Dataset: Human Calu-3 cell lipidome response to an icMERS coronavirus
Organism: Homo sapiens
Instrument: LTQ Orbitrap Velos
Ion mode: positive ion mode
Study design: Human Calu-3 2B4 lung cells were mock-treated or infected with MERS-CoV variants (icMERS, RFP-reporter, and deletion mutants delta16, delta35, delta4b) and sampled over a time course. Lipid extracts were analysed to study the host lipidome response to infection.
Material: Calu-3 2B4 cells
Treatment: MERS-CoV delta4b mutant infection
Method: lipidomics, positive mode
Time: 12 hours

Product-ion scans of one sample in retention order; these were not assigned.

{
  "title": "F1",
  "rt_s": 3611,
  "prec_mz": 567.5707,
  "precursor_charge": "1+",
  "peak_list": [[328.3678, 999], [311.2770, 874], [548.6423, 769], [549.5911, 172], [267.8371, 116], [329.3609, 113], [312.2931, 67]]
}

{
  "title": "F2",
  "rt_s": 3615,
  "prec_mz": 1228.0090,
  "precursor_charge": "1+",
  "peak_list": [[760.7995, 999], [1209.9565, 417], [565.9844, 303], [795.7981, 265], [704.6741, 238], [817.7130, 238], [1114.0690, 236], [774.7605, 235], [1171.9719, 233], [794.7571, 214], [1168.0790, 182], [577.8130, 175], [618.4963, 168], [770.8274, 167], [1210.5765, 145], [1150.1960, 142], [867.7866, 140], [645.5076, 136], [1192.3466, 136], [1197.9021, 132], [802.8141, 127], [757.0628, 126]]
}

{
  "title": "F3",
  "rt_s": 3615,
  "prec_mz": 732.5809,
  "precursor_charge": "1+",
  "peak_list": [[365.2871, 999], [364.3053, 777], [393.3065, 755], [714.6490, 527], [366.2742, 510], [392.3345, 470], [394.3040, 439], [368.3433, 378], [369.3495, 273], [367.3361, 230], [340.3083, 195], [184.0023, 191], [341.3184, 135], [339.3121, 135], [713.6852, 131]]
}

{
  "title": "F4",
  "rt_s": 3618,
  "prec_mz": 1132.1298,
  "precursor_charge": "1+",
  "peak_list": [[566.6193, 999], [565.6345, 529], [567.6539, 418], [468.6673, 249], [310.2898, 126], [685.5261, 83], [282.2841, 80]]
}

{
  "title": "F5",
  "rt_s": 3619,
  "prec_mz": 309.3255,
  "peak_list": [[309.3271, 999], [309.2545, 7], [309.3859, 7], [309.2383, 6], [309.2218, 6], [309.2711, 5], [309.2053, 5]]
}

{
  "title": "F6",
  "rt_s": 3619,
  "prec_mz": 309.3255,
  "peak_list": [[181.0528, 999], [252.2736, 657], [227.2173, 622], [207.2619, 604], [251.1843, 591], [263.2588, 540], [149.1785, 464], [229.2190, 432], [95.0023, 424], [123.1577, 409], [279.2876, 391], [93.1076, 354], [281.1032, 347], [297.1342, 345], [249.2274, 327], [179.1146, 282], [153.1761, 201], [267.1655, 189], [76.9975, 126]]
}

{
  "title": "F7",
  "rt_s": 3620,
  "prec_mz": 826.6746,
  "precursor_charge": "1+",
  "peak_list": [[184.0736, 999], [185.0772, 223], [685.5537, 104], [783.5309, 102], [186.0780, 69], [164.0086, 66], [120.9663, 49], [487.2228, 45]]
}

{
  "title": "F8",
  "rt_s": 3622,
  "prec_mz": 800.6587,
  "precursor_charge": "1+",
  "peak_list": [[184.0125, 999], [659.6639, 192], [185.0229, 102], [782.7467, 49], [740.6713, 42], [757.6645, 40]]
}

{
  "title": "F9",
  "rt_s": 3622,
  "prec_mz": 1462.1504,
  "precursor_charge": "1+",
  "peak_list": [[732.6288, 999], [731.6329, 729], [730.5770, 554], [589.6564, 410], [393.4186, 392], [392.4111, 350], [590.7115, 321], [981.9471, 310], [983.0142, 305], [367.2775, 136], [463.3646, 124], [981.1229, 124], [797.2706, 120], [565.6960, 116], [717.6918, 113], [713.6563, 91], [1101.8612, 89], [1417.7825, 82], [462.4124, 81], [712.6568, 80], [339.2630, 79], [295.3147, 77]]
}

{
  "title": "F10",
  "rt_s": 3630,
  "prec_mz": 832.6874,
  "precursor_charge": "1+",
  "peak_list": [[447.4138, 999], [448.4011, 635], [446.4088, 552], [184.0175, 325], [814.8017, 319], [633.7933, 239], [386.3640, 229], [385.3596, 191], [773.7243, 174], [387.3404, 145], [647.7606, 130], [691.7124, 77], [184.9809, 53], [774.7757, 42]]
}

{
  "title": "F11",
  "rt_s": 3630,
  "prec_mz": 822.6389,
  "peak_list": [[184.0737, 999], [822.6448, 875], [763.5622, 78]]
}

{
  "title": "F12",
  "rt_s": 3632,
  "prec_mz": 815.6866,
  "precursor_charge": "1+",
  "peak_list": [[184.0383, 999], [185.0507, 231], [797.8340, 205], [186.0426, 77]]
}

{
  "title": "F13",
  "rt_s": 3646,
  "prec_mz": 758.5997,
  "peak_list": [[617.6604, 999], [419.3729, 394], [391.3183, 376], [390.3233, 287], [418.3654, 242], [184.0116, 237], [420.3722, 214], [740.6923, 197], [392.3120, 194], [365.3098, 138], [368.3455, 120], [739.6701, 115], [364.2894, 112], [367.3420, 87], [394.3705, 79], [340.3305, 77], [366.3159, 64], [339.3201, 63], [393.3318, 60], [369.3620, 56], [589.6503, 50], [447.3990, 44]]
}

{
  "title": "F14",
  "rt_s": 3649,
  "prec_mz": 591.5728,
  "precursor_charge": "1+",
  "peak_list": [[308.2955, 999], [310.3108, 988], [325.3221, 439], [327.3375, 417], [309.3270, 273], [307.3118, 269], [591.5712, 95]]
}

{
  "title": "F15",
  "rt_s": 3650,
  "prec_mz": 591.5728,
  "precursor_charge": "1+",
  "peak_list": [[309.3696, 999], [307.3704, 976], [327.4003, 335], [325.3627, 328], [308.3327, 248], [310.3343, 239], [573.6792, 230], [572.7175, 40]]
}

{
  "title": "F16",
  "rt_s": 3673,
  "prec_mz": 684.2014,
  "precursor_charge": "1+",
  "peak_list": [[341.0186, 999], [359.0295, 867], [355.0709, 733], [221.0850, 476], [429.0896, 450], [225.0434, 300], [149.0452, 291], [285.0105, 193], [281.0519, 184], [239.0957, 161], [400.9854, 160], [299.0624, 147], [475.0044, 79], [266.9997, 75], [207.0329, 75], [147.0661, 71], [223.0643, 68], [418.9964, 59]]
}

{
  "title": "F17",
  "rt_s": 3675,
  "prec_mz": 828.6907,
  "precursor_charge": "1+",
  "peak_list": [[184.0735, 999], [120.9663, 323], [164.0086, 246], [335.3316, 96], [489.2388, 93], [687.5696, 71], [185.0771, 71], [124.9999, 52], [176.9926, 51], [95.0855, 47], [145.9982, 43]]
}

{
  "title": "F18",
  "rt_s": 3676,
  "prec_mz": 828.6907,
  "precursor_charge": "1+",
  "peak_list": [[785.6147, 999], [666.6556, 727], [687.6352, 153], [705.6277, 84], [442.3221, 69], [183.9788, 59], [629.6058, 51], [810.6625, 43]]
}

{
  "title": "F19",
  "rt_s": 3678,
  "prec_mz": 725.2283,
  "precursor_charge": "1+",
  "peak_list": [[364.2923, 999], [681.5449, 464], [666.5843, 439], [365.3748, 373], [707.7166, 329], [361.3325, 274], [627.7114, 239], [682.5687, 203], [362.3730, 168], [706.7917, 142], [600.6890, 120], [601.7583, 110], [579.6686, 101], [605.7417, 61], [604.7960, 60], [708.6170, 45], [577.6358, 44], [386.3136, 42], [667.6317, 41]]
}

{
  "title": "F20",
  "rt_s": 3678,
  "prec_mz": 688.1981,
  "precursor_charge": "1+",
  "peak_list": [[343.0160, 999], [361.0267, 977], [357.0681, 770], [221.0847, 489], [344.0161, 480], [149.0451, 468], [342.0184, 439], [362.0269, 398], [223.0808, 397], [431.0874, 385], [363.0243, 365], [360.0292, 364], [358.0686, 358], [345.0138, 353], [359.0335, 344], [341.0179, 334], [356.0711, 316], [433.0854, 297], [225.0436, 281], [227.0399, 281], [432.0875, 253], [355.0702, 228]]
}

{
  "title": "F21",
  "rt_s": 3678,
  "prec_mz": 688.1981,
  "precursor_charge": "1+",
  "peak_list": [[431.1862, 999], [433.1928, 844], [432.1707, 610], [430.1791, 251], [357.1447, 212], [343.0772, 212], [429.1631, 190], [359.1343, 113], [344.0865, 100], [358.1487, 97], [345.0840, 94], [342.1154, 88], [356.1760, 73], [341.1949, 72], [355.1318, 71], [361.0626, 49]]
}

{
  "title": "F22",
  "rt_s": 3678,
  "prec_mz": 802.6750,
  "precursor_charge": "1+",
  "peak_list": [[184.0735, 999], [185.0771, 154], [622.6146, 102], [186.0780, 40]]
}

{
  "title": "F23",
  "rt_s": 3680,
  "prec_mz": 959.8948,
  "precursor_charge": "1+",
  "peak_list": [[491.5269, 999], [899.8193, 181], [942.0679, 133], [900.7045, 92], [901.7222, 80], [942.9958, 78], [797.7792, 77], [941.1421, 76], [798.6873, 51], [840.6802, 48], [776.7696, 48], [841.7095, 45], [828.1647, 42], [617.0649, 42], [875.8952, 42]]
}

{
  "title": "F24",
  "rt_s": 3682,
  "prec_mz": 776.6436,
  "peak_list": [[184.0235, 999], [185.0083, 197], [652.6953, 136]]
}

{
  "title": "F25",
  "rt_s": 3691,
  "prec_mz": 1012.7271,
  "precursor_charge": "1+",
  "peak_list": [[1012.7296, 999], [850.6757, 132], [851.6799, 61]]
}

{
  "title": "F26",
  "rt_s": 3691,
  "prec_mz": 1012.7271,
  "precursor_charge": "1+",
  "peak_list": [[850.8656, 999], [851.8318, 279]]
}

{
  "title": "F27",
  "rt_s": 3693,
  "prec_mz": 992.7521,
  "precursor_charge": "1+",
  "peak_list": [[974.8531, 999], [975.8672, 559], [932.7205, 394], [650.8053, 307], [934.9044, 298], [649.8140, 267], [810.6993, 232], [838.8464, 163], [808.8484, 160], [669.0389, 151], [933.6855, 143], [920.8682, 129], [536.3174, 123], [824.7537, 116], [956.8245, 114], [263.2684, 106], [751.7834, 103], [777.6851, 99], [940.0995, 95], [868.6728, 92], [812.9399, 84], [829.6455, 79]]
}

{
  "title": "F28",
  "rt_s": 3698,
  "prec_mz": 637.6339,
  "peak_list": [[579.7018, 999], [619.8228, 510], [581.3908, 236], [353.4182, 101], [578.4587, 64], [454.4895, 60]]
}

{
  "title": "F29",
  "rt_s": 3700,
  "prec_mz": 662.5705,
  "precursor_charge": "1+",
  "peak_list": [[341.3518, 999], [645.6504, 941], [627.6735, 184], [287.2587, 184], [361.3144, 148], [269.2411, 77]]
}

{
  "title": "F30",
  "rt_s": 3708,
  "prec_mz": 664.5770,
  "peak_list": [[608.4943, 999], [647.6562, 354], [552.4200, 223], [607.5392, 165], [342.3418, 161], [646.8157, 128], [629.6326, 109], [343.3338, 96], [341.3366, 85], [551.4302, 62]]
}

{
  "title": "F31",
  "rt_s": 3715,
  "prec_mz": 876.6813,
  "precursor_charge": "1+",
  "peak_list": [[183.9504, 999], [735.6779, 319], [816.5616, 149], [817.6237, 127], [858.7117, 87], [592.1992, 63], [775.6403, 61], [794.6714, 59], [691.8206, 51], [833.5131, 49], [693.6703, 40]]
}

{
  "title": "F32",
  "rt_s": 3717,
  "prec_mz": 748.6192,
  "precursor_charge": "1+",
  "peak_list": [[184.0276, 999], [607.7265, 139], [364.3095, 59], [184.9151, 45]]
}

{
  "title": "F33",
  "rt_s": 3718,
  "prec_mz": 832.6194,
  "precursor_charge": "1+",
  "peak_list": [[474.3861, 999], [446.3693, 391], [814.6387, 176], [359.2267, 155], [387.2714, 104], [472.3918, 84], [420.3282, 55]]
}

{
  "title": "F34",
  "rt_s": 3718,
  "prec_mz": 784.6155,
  "peak_list": [[184.0737, 999], [725.5555, 339], [146.9822, 338], [601.5056, 172], [600.5051, 153], [784.6269, 119], [579.5823, 104], [207.9988, 96], [724.4949, 95], [578.5227, 70], [392.3249, 65], [599.5015, 56], [579.5079, 47], [364.2941, 46]]
}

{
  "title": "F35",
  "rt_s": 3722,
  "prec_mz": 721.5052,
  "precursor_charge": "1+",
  "peak_list": [[184.0288, 999], [580.6776, 514], [703.7434, 174], [579.6573, 103], [185.0280, 96], [702.7948, 76], [381.4113, 71], [597.5703, 66], [395.3640, 55], [660.8322, 53], [704.6616, 44], [661.7930, 44], [213.1848, 40]]
}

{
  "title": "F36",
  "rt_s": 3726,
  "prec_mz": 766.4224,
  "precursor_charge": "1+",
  "peak_list": [[184.0737, 999], [164.0087, 185], [146.9821, 174], [723.5307, 147], [120.9663, 127], [707.4998, 100], [323.3511, 96], [322.3473, 94], [294.3161, 94], [641.6048, 92], [295.3197, 87], [603.5760, 55], [279.2690, 52], [625.5600, 49], [185.0771, 41]]
}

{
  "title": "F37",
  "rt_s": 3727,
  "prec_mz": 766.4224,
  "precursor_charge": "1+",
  "peak_list": [[723.5933, 999], [707.5623, 737], [641.6578, 304], [625.5886, 226], [183.9781, 193], [668.5809, 162], [642.7223, 107], [748.7067, 72], [322.3552, 54], [406.4005, 48], [722.7867, 45]]
}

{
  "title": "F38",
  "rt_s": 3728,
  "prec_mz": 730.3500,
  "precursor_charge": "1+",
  "peak_list": [[339.2897, 999], [730.3530, 388], [367.3209, 192], [392.2923, 152], [184.0735, 66], [294.3164, 64]]
}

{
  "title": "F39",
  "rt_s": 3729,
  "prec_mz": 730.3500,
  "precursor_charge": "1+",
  "peak_list": [[392.3580, 999], [339.3014, 333], [364.3037, 190], [712.7178, 188], [367.3922, 66]]
}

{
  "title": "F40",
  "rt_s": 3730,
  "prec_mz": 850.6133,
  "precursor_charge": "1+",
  "peak_list": [[709.6738, 999], [790.6873, 152], [184.0068, 130], [791.6639, 101]]
}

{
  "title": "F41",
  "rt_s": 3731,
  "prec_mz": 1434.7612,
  "peak_list": [[1416.6752, 999], [1374.1095, 453], [1287.7682, 340], [1346.6648, 319], [1249.2119, 279], [1225.8737, 254], [1095.2108, 240], [886.0734, 204], [1069.1405, 198], [1275.3097, 198], [1233.2174, 173], [782.8630, 169], [872.7670, 164], [941.1051, 160], [1075.3590, 159], [922.7307, 148], [838.9572, 147], [926.7213, 143], [948.9777, 143], [1231.0812, 143], [1376.4071, 142], [1090.7982, 140]]
}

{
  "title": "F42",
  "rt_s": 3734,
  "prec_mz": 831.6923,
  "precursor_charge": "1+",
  "peak_list": [[184.0494, 999], [788.7074, 403], [813.8153, 347], [787.6888, 153], [690.7996, 58]]
}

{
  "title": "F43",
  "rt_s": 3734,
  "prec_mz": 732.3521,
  "peak_list": [[184.0208, 999], [591.6786, 730], [392.3711, 298], [393.3704, 235], [714.7072, 211], [394.4005, 179], [713.7197, 52], [365.3820, 49], [340.3964, 48], [339.2988, 47]]
}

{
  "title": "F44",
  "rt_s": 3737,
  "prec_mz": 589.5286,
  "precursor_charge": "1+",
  "peak_list": [[307.3019, 999], [109.1012, 951], [95.0857, 667], [123.1171, 613], [121.1020, 604], [289.2513, 592], [306.2863, 559], [111.1173, 553], [97.1007, 534], [336.2921, 441], [135.1184, 410], [337.2906, 410], [215.9024, 388], [308.1575, 348], [132.1662, 345], [352.0236, 337], [460.6847, 337], [110.8796, 331], [161.0401, 324], [550.6364, 310], [121.1142, 306], [275.0350, 305]]
}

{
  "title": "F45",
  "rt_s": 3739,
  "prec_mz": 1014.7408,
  "peak_list": [[852.8770, 999], [853.8677, 396]]
}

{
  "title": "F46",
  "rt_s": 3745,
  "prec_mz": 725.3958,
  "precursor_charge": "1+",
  "peak_list": [[351.3496, 999], [708.2484, 416], [333.3597, 314], [340.0223, 283], [666.6205, 116], [364.2718, 93], [365.2508, 82], [681.5396, 79], [627.5651, 41], [706.7135, 41]]
}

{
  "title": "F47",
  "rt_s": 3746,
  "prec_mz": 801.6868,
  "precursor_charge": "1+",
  "peak_list": [[183.9794, 999], [660.6621, 345], [783.7335, 146], [659.6978, 46]]
}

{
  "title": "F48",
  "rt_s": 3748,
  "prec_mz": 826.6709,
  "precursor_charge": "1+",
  "peak_list": [[685.7235, 999], [183.9936, 764], [627.6223, 225], [767.6862, 122], [766.6735, 118], [725.6021, 87], [221.9471, 56], [684.8506, 52]]
}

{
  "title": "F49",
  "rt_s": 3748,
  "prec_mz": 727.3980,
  "peak_list": [[668.6437, 999], [709.7035, 777], [710.4327, 505], [351.3398, 406], [667.5725, 354], [352.4137, 345], [364.3158, 310], [365.2245, 299], [669.7340, 225], [708.7148, 196], [629.6354, 157], [454.4791, 149], [684.6866, 146], [683.7370, 135], [453.3798, 134], [363.4009, 133], [333.3947, 122], [340.1339, 95], [718.5201, 90], [586.7189, 90], [341.0931, 80], [366.2474, 77]]
}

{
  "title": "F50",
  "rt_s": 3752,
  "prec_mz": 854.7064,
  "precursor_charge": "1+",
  "peak_list": [[184.0736, 999], [671.6149, 942], [795.6077, 636], [854.6945, 284], [185.0773, 171], [670.6110, 149], [186.0780, 69], [794.6055, 63]]
}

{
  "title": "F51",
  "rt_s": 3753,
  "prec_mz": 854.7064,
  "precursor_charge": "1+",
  "peak_list": [[795.7662, 999], [794.8831, 163], [655.7224, 100], [183.9971, 59], [811.7930, 43]]
}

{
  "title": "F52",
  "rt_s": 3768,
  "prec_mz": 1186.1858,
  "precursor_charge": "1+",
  "peak_list": [[1168.1443, 999], [1126.1870, 728], [1168.9218, 324], [1087.6250, 240], [1110.0146, 213], [582.5621, 190], [874.2396, 189], [878.6238, 182], [524.7505, 177], [1092.0737, 170], [593.6572, 168], [602.5719, 158], [1149.9919, 157], [1016.0173, 147], [734.9976, 143], [547.6026, 140], [829.9304, 135], [1083.1686, 135], [1102.6466, 134], [737.8175, 133], [572.5199, 132], [1152.1046, 128]]
}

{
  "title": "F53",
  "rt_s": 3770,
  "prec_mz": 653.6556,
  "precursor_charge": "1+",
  "peak_list": [[635.7023, 999], [595.6600, 735], [634.7597, 282], [597.5084, 134], [594.6872, 113], [617.6599, 106]]
}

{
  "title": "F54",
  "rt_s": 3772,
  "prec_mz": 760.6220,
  "peak_list": [[184.0078, 999], [393.2914, 900], [619.6583, 762], [392.3164, 714], [421.3525, 497], [365.2934, 471], [742.6706, 434], [394.2966, 415], [364.2805, 395], [420.3577, 336], [368.3204, 304], [422.3462, 234], [396.3763, 232], [741.6818, 218], [367.3166, 191], [366.2823, 178], [397.4525, 154], [369.3405, 151], [395.3541, 128], [340.2956, 100], [447.3920, 83], [339.2932, 82]]
}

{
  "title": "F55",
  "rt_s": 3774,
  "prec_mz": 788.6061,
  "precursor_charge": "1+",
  "peak_list": [[184.0190, 999], [647.7085, 687], [732.3967, 251], [731.3831, 175], [788.5974, 144], [603.6666, 126], [195.0016, 49]]
}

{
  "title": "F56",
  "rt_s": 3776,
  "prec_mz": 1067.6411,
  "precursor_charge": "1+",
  "peak_list": [[955.5211, 999], [899.4584, 860], [843.3953, 736], [1011.5827, 202], [956.5211, 189], [900.4613, 152], [787.3326, 146], [844.3977, 115], [1012.5883, 41]]
}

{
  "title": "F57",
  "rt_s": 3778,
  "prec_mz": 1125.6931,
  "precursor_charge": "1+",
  "peak_list": [[1067.7219, 999], [1108.0494, 457], [1107.1249, 205], [1065.9451, 179], [1064.7223, 146], [1090.2014, 98], [1099.0515, 88], [501.2255, 76], [1063.4850, 62], [810.8729, 56], [1109.0861, 56], [1011.8655, 54], [785.9833, 53], [513.4309, 53], [542.4134, 52], [549.4069, 50], [543.5356, 49], [996.3277, 49], [1041.0522, 48], [885.9598, 47], [548.5164, 46], [824.9000, 45]]
}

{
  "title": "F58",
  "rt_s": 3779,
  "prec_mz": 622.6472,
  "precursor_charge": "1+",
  "peak_list": [[604.7025, 999], [366.4129, 126], [605.7100, 117], [266.2829, 100], [296.3332, 58], [603.6689, 47]]
}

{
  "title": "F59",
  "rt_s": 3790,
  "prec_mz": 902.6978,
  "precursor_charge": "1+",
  "peak_list": [[184.0034, 999], [842.7023, 750], [843.7684, 176], [884.8623, 89], [841.9008, 81], [592.6675, 70], [719.7412, 46], [883.8943, 44]]
}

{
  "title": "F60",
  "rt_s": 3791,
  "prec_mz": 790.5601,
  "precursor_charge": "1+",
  "peak_list": [[183.9538, 999], [605.6151, 772], [184.9632, 140], [666.6360, 82], [665.6426, 78], [649.6022, 64], [731.6455, 54]]
}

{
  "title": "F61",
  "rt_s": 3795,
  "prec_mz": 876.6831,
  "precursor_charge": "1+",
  "peak_list": [[184.0050, 999], [816.7423, 404], [691.7721, 244], [817.7020, 217], [690.8036, 55], [526.4210, 53], [858.8398, 42], [735.7559, 40]]
}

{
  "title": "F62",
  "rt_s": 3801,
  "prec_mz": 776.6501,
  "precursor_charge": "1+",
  "peak_list": [[183.9960, 999], [635.6912, 45]]
}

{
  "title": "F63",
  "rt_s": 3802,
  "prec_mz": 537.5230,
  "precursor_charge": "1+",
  "peak_list": [[281.2499, 999], [519.5482, 444], [297.2454, 335], [379.3999, 284], [225.1732, 275], [263.2357, 259], [351.3618, 244], [155.0386, 183], [299.2761, 156], [520.2336, 150], [169.1233, 145], [141.0438, 136], [447.4446, 126], [127.0188, 119], [518.6207, 116], [239.2039, 116], [282.2556, 106], [397.4837, 105], [183.1739, 88], [99.0058, 83], [369.3455, 83], [323.3985, 64]]
}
